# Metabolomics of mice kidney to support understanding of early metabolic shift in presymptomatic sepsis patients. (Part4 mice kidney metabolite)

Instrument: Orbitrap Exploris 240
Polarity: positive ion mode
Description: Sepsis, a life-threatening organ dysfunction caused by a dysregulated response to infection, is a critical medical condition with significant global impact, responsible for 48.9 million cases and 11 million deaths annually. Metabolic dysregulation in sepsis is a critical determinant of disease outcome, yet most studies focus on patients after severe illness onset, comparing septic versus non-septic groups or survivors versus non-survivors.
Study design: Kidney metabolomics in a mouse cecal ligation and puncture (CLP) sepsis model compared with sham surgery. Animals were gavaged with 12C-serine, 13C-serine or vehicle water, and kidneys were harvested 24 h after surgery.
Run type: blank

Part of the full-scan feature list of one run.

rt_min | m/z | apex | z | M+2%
7.15 | 246.170 | 1.0e5 | - | -
7.15 | 90.091 | 9.7e4 | - | -
7.15 | 146.081 | 8.2e4 | - | -
7.16 | 169.122 | 3.9e5 | - | -
7.16 | 168.138 | 2.2e5 | - | -
7.16 | 208.131 | 1.4e5 | - | -
7.16 | 119.085 | 1.2e5 | - | -
7.16 | 83.060 | 1.0e5 | - | -
7.16 | 450.825 | 8.2e4 | - | -
7.16 | 419.316 | 7.2e4 | - | -
7.17 | 107.085 | 4.7e5 | - | -
7.17 | 191.104 | 3.0e5 | - | -
7.17 | 163.075 | 2.4e5 | - | -
7.17 | 299.149 | 1.7e5 | - | -
7.17 | 113.096 | 1.5e5 | - | -
7.17 | 135.080 | 1.2e5 | - | -
7.17 | 158.096 | 1.0e5 | - | -
7.17 | 255.232 | 7.1e4 | - | -
7.18 | 758.215 | 9.0e4 | - | -
7.18 | 283.152 | 6.8e4 | - | -
7.18 | 168.919 | 6.7e4 | - | -
7.19 | 621.394 | 5.4e5 | - | -
7.19 | 114.066 | 1.2e5 | - | -
7.19 | 329.005 | 7.4e4 | - | -
7.20 | 643.407 | 4.6e5 | 2 | -
7.20 | 228.150 | 3.8e5 | - | -
7.20 | 434.275 | 2.6e5 | - | -
7.20 | 99.080 | 1.3e5 | - | -
7.20 | 139.075 | 9.0e4 | - | -
7.20 | 460.780 | 8.2e4 | - | -
7.20 | 158.118 | 6.6e4 | - | -
7.20 | 237.148 | 6.6e4 | - | -
7.21 | 117.091 | 3.1e5 | - | -
7.21 | 665.420 | 2.9e5 | 2 | -
7.21 | 207.159 | 2.5e5 | - | -
7.21 | 175.133 | 1.5e5 | - | -
7.21 | 257.137 | 1.3e5 | - | -
7.22 | 233.115 | 4.1e5 | - | -
7.22 | 145.101 | 2.0e5 | - | -
7.22 | 449.625 | 1.9e5 | - | -
7.22 | 207.099 | 1.6e5 | - | -
7.22 | 197.117 | 1.3e5 | - | -
7.22 | 180.102 | 1.1e5 | - | -
7.22 | 102.128 | 1.1e5 | - | -
7.23 | 121.049 | 5.9e5 | - | -
7.23 | 101.060 | 4.0e5 | - | -
7.23 | 687.432 | 2.6e5 | 2 | -
7.23 | 464.300 | 2.1e5 | - | -
7.23 | 235.154 | 1.9e5 | - | -
7.23 | 131.107 | 1.8e5 | - | -
7.23 | 239.126 | 1.1e5 | - | -
7.23 | 163.112 | 9.1e4 | - | -
7.25 | 127.015 | 5.4e5 | - | -
7.25 | 98.984 | 3.6e5 | - | -
7.25 | 709.445 | 2.4e5 | - | -
7.25 | 479.309 | 1.8e5 | - | -
7.25 | 295.152 | 9.8e4 | - | -
7.26 | 336.165 | 5.4e5 | - | -
7.26 | 488.158 | 2.9e5 | - | -
7.26 | 731.459 | 2.2e5 | - | -
7.26 | 127.112 | 8.2e4 | - | -
7.26 | 236.072 | 8.2e4 | - | -
7.26 | 333.300 | 7.5e4 | - | -
7.27 | 93.070 | 4.9e5 | - | -
7.27 | 225.018 | 4.8e5 | - | -
7.27 | 201.089 | 3.7e5 | - | -
7.27 | 133.065 | 3.1e5 | - | -
7.27 | 189.037 | 2.9e5 | - | -
7.27 | 142.123 | 2.9e5 | - | -
7.27 | 193.122 | 2.4e5 | - | -
7.27 | 181.071 | 2.3e5 | - | -
7.27 | 163.060 | 2.2e5 | - | -
7.27 | 205.988 | 1.1e5 | - | -
7.28 | 202.144 | 5.9e5 | - | -
7.28 | 203.128 | 5.4e5 | - | -
7.28 | 189.112 | 5.1e5 | - | -
7.28 | 123.117 | 4.7e5 | - | -
7.28 | 171.102 | 4.5e5 | - | -
7.28 | 819.211 | 3.3e5 | - | -
7.28 | 819.323 | 3.0e5 | - | -
7.28 | 737.392 | 2.8e5 | - | -
7.28 | 200.107 | 2.1e5 | - | -
7.28 | 538.011 | 2.0e5 | - | -
7.28 | 75.044 | 1.4e5 | - | -
7.28 | 199.133 | 1.0e5 | - | -
7.28 | 210.110 | 1.0e5 | - | -
7.29 | 776.201 | 5.2e5 | - | -
7.29 | 776.307 | 5.0e5 | - | -
7.29 | 149.060 | 4.9e5 | - | -
7.29 | 776.149 | 3.5e5 | - | -
7.29 | 776.359 | 3.4e5 | - | -
7.29 | 867.340 | 2.9e5 | - | -
7.29 | 819.155 | 2.8e5 | - | -
7.29 | 867.578 | 2.7e5 | - | -
7.29 | 819.266 | 2.7e5 | - | -
7.29 | 233.078 | 2.6e5 | - | -
7.29 | 357.152 | 2.6e5 | - | -
7.29 | 737.442 | 2.2e5 | - | -
7.29 | 243.123 | 1.5e5 | - | -
7.29 | 173.961 | 1.2e5 | - | -
